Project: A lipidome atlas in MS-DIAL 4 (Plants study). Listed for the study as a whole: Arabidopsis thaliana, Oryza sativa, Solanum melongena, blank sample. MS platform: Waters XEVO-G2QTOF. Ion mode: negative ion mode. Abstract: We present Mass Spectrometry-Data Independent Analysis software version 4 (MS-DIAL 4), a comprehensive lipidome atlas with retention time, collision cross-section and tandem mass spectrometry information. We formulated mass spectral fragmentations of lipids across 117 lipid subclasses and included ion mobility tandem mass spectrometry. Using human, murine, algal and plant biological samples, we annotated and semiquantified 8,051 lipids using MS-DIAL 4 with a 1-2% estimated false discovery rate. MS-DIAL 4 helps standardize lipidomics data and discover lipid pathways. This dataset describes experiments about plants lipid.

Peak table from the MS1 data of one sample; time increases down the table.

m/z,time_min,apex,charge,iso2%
985.530,5.28,3.9e2,-,-
1032.561,5.28,2.8e2,1,-
938.221,5.30,7.1e2,-,-
1039.473,5.30,4.0e2,-,-
1098.464,5.30,2.8e2,-,-
1080.410,5.31,5.7e2,-,-
1018.560,5.31,4.6e2,-,-
995.539,5.31,4.5e2,-,-
1096.463,5.31,3.9e2,-,-
967.543,5.31,3.5e2,-,-
1010.561,5.31,3.1e2,-,-
1072.605,5.31,2.4e2,-,-
1006.531,5.34,6.6e2,-,-
855.615,5.34,5.7e2,-,-
957.526,5.34,4.7e2,-,-
1023.540,5.34,3.6e2,-,-
993.546,5.34,3.5e2,-,-
1019.550,5.37,4.7e2,-,-
1016.556,5.37,4.3e2,-,-
1011.585,5.39,4.2e2,1,-
159.977,5.40,5.3e2,-,-
853.617,5.41,8.1e2,-,-
1036.575,5.41,2.8e2,-,-
1005.542,5.41,2.5e2,-,-
142.885,5.42,3.5e2,-,-
1051.713,5.42,3.9e2,1,-
991.503,5.42,3.5e2,-,-
763.603,5.42,2.8e2,-,-
148.053,5.42,2.7e2,-,-
810.600,5.43,7.8e2,-,-
696.471,5.43,4.0e2,-,-
856.609,5.43,4.9e2,-,-
931.612,5.43,3.2e2,-,-
800.534,5.43,3.0e2,-,-
854.627,5.43,2.9e2,-,-
102.934,5.43,2.8e2,-,-
898.661,5.44,6.1e2,1,-
134.036,5.44,4.6e2,-,-
697.478,5.44,4.6e2,-,-
928.609,5.44,3.6e2,-,-
673.483,5.44,3.6e2,-,-
811.609,5.44,6.4e2,-,-
924.645,5.44,5.2e2,-,-
231.933,5.44,4.0e2,-,-
738.638,5.44,3.0e2,-,-
101.935,5.45,8.0e2,-,-
809.601,5.45,5.7e2,-,-
144.881,5.45,4.6e2,-,-
784.533,5.45,3.5e2,-,-
830.611,5.45,3.9e2,-,-
669.449,5.46,5.3e2,-,-
110.041,5.46,3.5e2,-,-
639.524,5.46,3.0e2,-,-
954.654,5.46,7.3e2,-,-
868.623,5.46,4.8e2,-,-
919.694,5.46,4.2e2,-,-
485.281,5.46,3.7e2,-,-
955.644,5.46,3.6e2,-,-
697.488,5.46,2.5e2,-,-
981.554,5.47,6.3e2,-,-
940.676,5.47,6.2e2,-,-
922.632,5.47,6.1e2,1,51
824.652,5.47,4.9e2,-,-
858.618,5.47,3.7e2,1,-
929.663,5.47,2.6e2,-,-
784.585,5.47,2.4e2,-,-
750.630,5.49,7.9e2,-,-
780.599,5.49,5.6e2,-,-
764.572,5.49,4.9e2,-,-
951.511,5.51,4.5e2,-,-
877.640,5.51,4.1e2,-,-
783.605,5.51,3.1e2,-,-
1000.599,5.53,3.2e2,-,-
616.536,5.54,7.6e2,-,-
801.597,5.54,6.1e2,-,-
120.059,5.54,2.4e2,-,-
866.596,5.55,7.4e2,-,-
187.942,5.55,4.5e2,-,-
896.562,5.56,7.2e2,-,-
970.678,5.56,3.5e2,-,-
880.635,5.58,6.9e2,-,-
1012.558,5.58,4.0e2,1,-
1013.554,5.58,3.6e2,-,-
1060.569,5.58,3.0e2,-,-
1059.723,5.58,2.9e2,-,-
961.544,5.60,4.6e2,-,-
990.577,5.60,4.1e2,-,-
1003.563,5.60,2.9e2,1,-
936.521,5.60,2.6e2,-,-
195.810,5.61,5.4e2,-,-
988.566,5.61,5.1e2,-,-
134.895,5.61,4.3e2,-,-
665.535,5.61,3.2e2,-,-
255.823,5.61,3.1e2,-,-
995.586,5.61,2.8e2,-,-
320.714,5.61,2.6e2,-,-
991.492,5.62,4.3e2,-,-
981.539,5.62,3.8e2,-,-
967.552,5.62,3.5e2,1,-
931.499,5.62,3.2e2,-,-
671.470,5.64,7.0e2,-,-
999.699,5.64,4.3e2,-,-
998.658,5.64,3.8e2,-,-
1049.499,5.64,3.8e2,-,-
125.038,5.64,3.0e2,-,-
150.067,5.64,2.9e2,-,-
979.530,5.64,2.4e2,-,-
1005.718,5.65,4.3e2,1,-
877.657,5.65,3.5e2,-,-
901.674,5.65,7.1e2,-,-
701.610,5.65,4.0e2,-,-
134.036,5.65,3.7e2,-,-
137.008,5.65,2.5e2,-,-
829.608,5.66,8.0e2,1,-
731.614,5.66,4.8e2,-,-
187.942,5.66,4.0e2,-,-
144.884,5.66,2.8e2,-,-
846.616,5.66,2.6e2,-,-
876.660,5.67,6.0e2,-,-
696.471,5.67,5.2e2,-,-
110.038,5.67,3.8e2,-,-
697.487,5.67,3.4e2,-,-
122.035,5.67,3.0e2,-,-
159.975,5.69,4.8e2,-,-
637.588,5.70,4.4e2,-,-
770.637,5.72,7.8e2,-,-
912.665,5.72,7.7e2,1,-
860.470,5.72,7.6e2,1,95
785.621,5.72,7.2e2,-,-
797.616,5.72,6.6e2,-,-
485.286,5.72,2.9e2,-,-
817.518,5.72,2.4e2,1,-
810.587,5.76,6.9e2,-,-
811.605,5.76,6.7e2,-,-
750.639,5.76,5.9e2,-,-
839.612,5.76,5.6e2,-,-
144.924,5.76,4.3e2,-,-
144.880,5.76,3.7e2,-,-
485.279,5.76,2.9e2,-,-
826.642,5.79,4.3e2,-,-
1051.740,5.83,7.7e2,-,-
984.700,5.83,4.6e2,1,-
423.418,5.84,5.0e2,-,-
159.973,5.84,3.7e2,-,-
802.558,5.84,2.8e2,-,-
107.023,5.84,2.7e2,-,-
901.664,5.85,5.6e2,-,-
127.050,5.85,3.5e2,-,-
110.039,5.85,3.4e2,-,-
982.725,5.85,5.8e2,1,-
693.446,5.85,5.1e2,-,-
1090.722,5.85,5.0e2,1,-
800.623,5.85,7.1e2,1,-
672.472,5.85,7.1e2,-,-
860.618,5.85,4.2e2,-,-
144.922,5.85,3.0e2,-,-
696.465,5.86,3.1e2,-,-
148.053,5.86,2.6e2,-,-
873.629,5.86,6.7e2,-,-
197.805,5.86,6.0e2,-,-
814.559,5.86,4.1e2,-,-
939.526,5.86,4.0e2,-,-
156.980,5.86,2.6e2,-,-
1008.738,5.87,7.3e2,-,-
1141.715,5.87,2.4e2,-,-
856.633,5.87,7.1e2,-,-
912.679,5.87,4.3e2,-,-
144.882,5.87,3.6e2,-,-
951.507,5.87,3.4e2,-,-
1125.704,5.88,4.0e2,-,-
887.658,5.88,3.8e2,-,-
159.977,5.88,4.1e2,-,-
823.609,5.88,4.0e2,-,-
1009.751,5.88,3.8e2,-,-
148.050,5.88,3.2e2,-,-
174.956,5.88,2.5e2,-,-
766.649,5.89,4.5e2,-,-
699.616,5.90,4.1e2,-,-
952.509,5.90,2.7e2,-,-
721.620,5.90,2.4e2,-,-
821.610,5.92,6.7e2,-,-
564.512,5.92,6.4e2,-,-
672.467,5.92,2.8e2,-,-
106.040,5.93,4.4e2,-,-
767.657,5.93,4.4e2,-,-
796.635,5.93,3.2e2,-,-
890.677,5.95,6.8e2,-,-
770.655,5.95,4.3e2,-,-
136.053,5.95,4.2e2,-,-
896.673,5.95,3.2e2,-,-
966.665,5.95,3.1e2,-,-
982.683,5.95,3.0e2,-,-
812.545,5.97,3.6e2,-,-
808.621,5.97,3.6e2,-,-
939.530,5.97,3.5e2,-,-
763.588,5.97,3.3e2,-,-
1013.688,5.97,3.1e2,-,-
981.716,5.97,2.9e2,-,-
754.648,5.99,5.5e2,-,-
792.606,5.99,4.8e2,-,-
485.288,5.99,3.0e2,-,-
134.033,5.99,2.9e2,-,-
928.690,5.99,2.4e2,-,-
886.666,6.01,7.3e2,1,-
978.765,6.01,5.0e2,-,-
124.051,6.01,5.0e2,-,-
924.607,6.04,6.5e2,-,-
926.564,6.04,4.0e2,-,-
921.705,6.04,3.2e2,-,-
894.632,6.05,7.8e2,-,-
920.701,6.05,3.2e2,-,-
187.936,6.05,2.4e2,-,-
669.456,6.07,3.7e2,-,-
144.923,6.07,2.9e2,-,-
903.683,6.08,4.0e2,-,-
759.640,6.08,3.3e2,-,-
938.545,6.09,5.4e2,-,-
743.664,6.09,4.4e2,-,-
180.835,6.09,3.9e2,-,-
849.615,6.10,6.9e2,1,-
872.660,6.10,5.7e2,-,-
517.462,6.11,7.3e2,-,-
985.742,6.12,6.3e2,-,-
1076.755,6.12,2.8e2,-,-
856.658,6.15,2.5e2,-,-
702.616,6.16,4.6e2,-,-
693.449,6.16,3.7e2,-,-
697.480,6.16,3.7e2,-,-
915.703,6.17,5.9e2,-,-
958.726,6.17,5.7e2,1,-
1009.753,6.17,5.5e2,-,-
577.513,6.17,4.6e2,-,-
696.467,6.17,2.6e2,-,-
697.471,6.18,4.0e2,-,-
142.881,6.18,3.1e2,-,-
714.617,6.19,5.1e2,-,-
1058.769,6.19,3.2e2,-,-
127.053,6.19,2.9e2,-,-
944.745,6.22,8.1e2,-,-
838.632,6.23,7.7e2,-,-
874.685,6.23,4.7e2,1,-
839.624,6.23,4.5e2,-,-
769.679,6.23,3.7e2,-,-
898.677,6.23,3.5e2,-,-
889.680,6.23,2.9e2,-,-
320.717,6.23,2.5e2,-,-
897.691,6.25,5.2e2,-,-
797.664,6.25,4.9e2,-,-
768.676,6.25,4.3e2,-,-
878.663,6.25,3.5e2,-,-
822.650,6.26,8.1e2,1,32
807.611,6.26,8.0e2,-,-
876.654,6.26,8.0e2,-,-
866.649,6.26,4.6e2,-,-
973.656,6.26,3.1e2,-,-
588.513,6.28,5.9e2,-,-
853.654,6.28,4.2e2,-,-
748.642,6.28,3.4e2,-,-
120.054,6.28,3.1e2,-,-
918.719,6.28,2.5e2,-,-
766.606,6.29,3.5e2,-,-
612.574,6.29,3.3e2,-,-
137.033,6.29,2.4e2,-,-
929.705,6.31,6.2e2,-,-
148.050,6.31,4.1e2,-,-
1097.757,6.31,3.8e2,-,-
134.036,6.31,3.4e2,-,-
934.705,6.31,3.4e2,-,-
1127.731,6.31,3.1e2,-,-
658.572,6.32,5.2e2,-,-
901.663,6.32,3.6e2,-,-
945.747,6.32,5.2e2,-,-
195.808,6.32,3.9e2,-,-
144.924,6.32,2.8e2,-,-
672.466,6.32,4.4e2,-,-
869.646,6.32,3.8e2,-,-
930.706,6.32,3.5e2,-,-
144.878,6.33,5.2e2,-,-
231.930,6.33,4.5e2,-,-
199.800,6.33,3.6e2,-,-
906.676,6.33,3.2e2,-,-
195.811,6.33,3.1e2,-,-
727.665,6.33,4.1e2,-,-
136.052,6.33,3.7e2,-,-
187.942,6.33,3.7e2,-,-
773.671,6.33,2.6e2,-,-
696.466,6.34,6.4e2,-,-
197.805,6.34,4.7e2,-,-
601.524,6.34,3.2e2,-,-
929.722,6.34,7.8e2,-,-
693.444,6.34,5.1e2,-,-
110.033,6.34,4.2e2,-,-
221.840,6.34,3.4e2,-,-
102.930,6.34,2.6e2,-,-
874.674,6.35,4.8e2,-,-
137.008,6.35,3.4e2,-,-
1017.754,6.35,3.3e2,1,-
139.052,6.35,2.7e2,-,-
670.459,6.35,2.4e2,-,-
869.554,6.35,7.6e2,-,-
829.657,6.35,6.1e2,-,-
101.933,6.35,3.5e2,-,-
926.727,6.35,3.4e2,-,-
1097.771,6.35,3.1e2,-,-
257.818,6.35,3.0e2,-,-
899.682,6.35,2.8e2,-,-
219.846,6.35,2.5e2,-,-
1441.922,6.36,5.9e2,1,-
1058.774,6.36,5.7e2,-,-
110.038,6.36,4.3e2,-,-
136.047,6.36,3.5e2,-,-
123.059,6.36,2.9e2,-,-
150.067,6.36,3.8e2,-,-
531.483,6.36,2.5e2,-,-
985.740,6.37,7.2e2,-,-
672.477,6.37,4.0e2,-,-
1000.674,6.37,2.4e2,-,-
862.691,6.38,4.2e2,-,-
902.674,6.39,8.1e2,-,-
760.640,6.39,4.1e2,-,-
937.646,6.39,3.7e2,1,-
452.451,6.39,3.7e2,-,-
1443.930,6.39,3.6e2,-,-
882.664,6.40,6.6e2,-,-
726.660,6.41,6.4e2,-,-
786.676,6.41,4.5e2,-,-
630.543,6.41,3.2e2,-,-
903.676,6.42,5.1e2,-,-
1441.944,6.42,4.1e2,-,-
144.879,6.42,3.6e2,-,-
851.631,6.42,2.5e2,-,-
691.452,6.43,4.2e2,1,-
759.652,6.43,6.5e2,-,-
939.548,6.44,4.2e2,1,-
915.686,6.44,3.0e2,-,-
842.593,6.45,3.8e2,1,-
136.049,6.45,3.7e2,-,-
914.693,6.45,3.0e2,-,-
631.554,6.45,2.7e2,-,-
670.447,6.45,2.5e2,-,-
231.934,6.45,4.6e2,-,-
1115.791,6.45,3.1e2,1,-
1057.786,6.46,3.9e2,-,-
575.501,6.46,3.4e2,-,-
931.698,6.46,2.7e2,-,-
1044.746,6.46,2.6e2,-,-
127.052,6.46,2.6e2,-,-
785.664,6.47,7.9e2,-,-
917.695,6.47,5.7e2,-,-
790.619,6.47,3.8e2,1,-
761.652,6.47,2.8e2,-,-
137.008,6.47,2.6e2,-,-
1073.754,6.48,5.6e2,1,-
1165.751,6.48,3.4e2,-,-
1063.723,6.48,2.6e2,-,-
1068.759,6.49,7.6e2,1,-
1012.770,6.49,6.1e2,1,-
1103.733,6.49,5.8e2,-,-
777.677,6.49,3.2e2,-,-
1106.708,6.49,3.2e2,-,-
187.942,6.50,4.2e2,-,-
786.664,6.50,4.1e2,-,-
1042.744,6.50,3.8e2,-,-
776.680,6.50,3.3e2,-,-
1166.739,6.50,2.8e2,-,-
112.982,6.51,2.8e2,-,-
883.656,6.52,6.4e2,-,-
863.654,6.52,3.8e2,-,-
144.923,6.52,3.6e2,-,-
197.807,6.53,4.7e2,-,-
162.892,6.53,2.4e2,-,-
1008.771,6.53,7.8e2,-,-
142.881,6.53,3.6e2,-,-
954.590,6.53,3.5e2,-,-
697.468,6.54,3.8e2,-,-
922.664,6.54,3.6e2,-,-
1099.763,6.54,3.6e2,-,-
1057.723,6.54,3.0e2,-,-
925.708,6.55,3.0e2,-,-
485.286,6.55,2.9e2,-,-
150.069,6.55,2.9e2,-,-
918.726,6.55,2.6e2,-,-
771.672,6.55,2.5e2,-,-
930.721,6.55,5.9e2,-,-
826.614,6.55,2.5e2,-,-
930.705,6.56,4.7e2,-,-
148.049,6.56,3.9e2,-,-
106.041,6.56,3.9e2,-,-
144.884,6.56,3.7e2,-,-
1129.736,6.56,3.5e2,-,-
761.656,6.56,2.6e2,-,-
1441.921,6.56,2.5e2,-,-
786.582,6.56,2.4e2,-,-
231.931,6.56,4.5e2,-,-
917.694,6.56,4.4e2,-,-
884.664,6.56,4.2e2,-,-
888.687,6.56,3.5e2,-,-
605.548,6.56,3.1e2,-,-
592.547,6.56,2.8e2,-,-
120.056,6.56,2.8e2,-,-
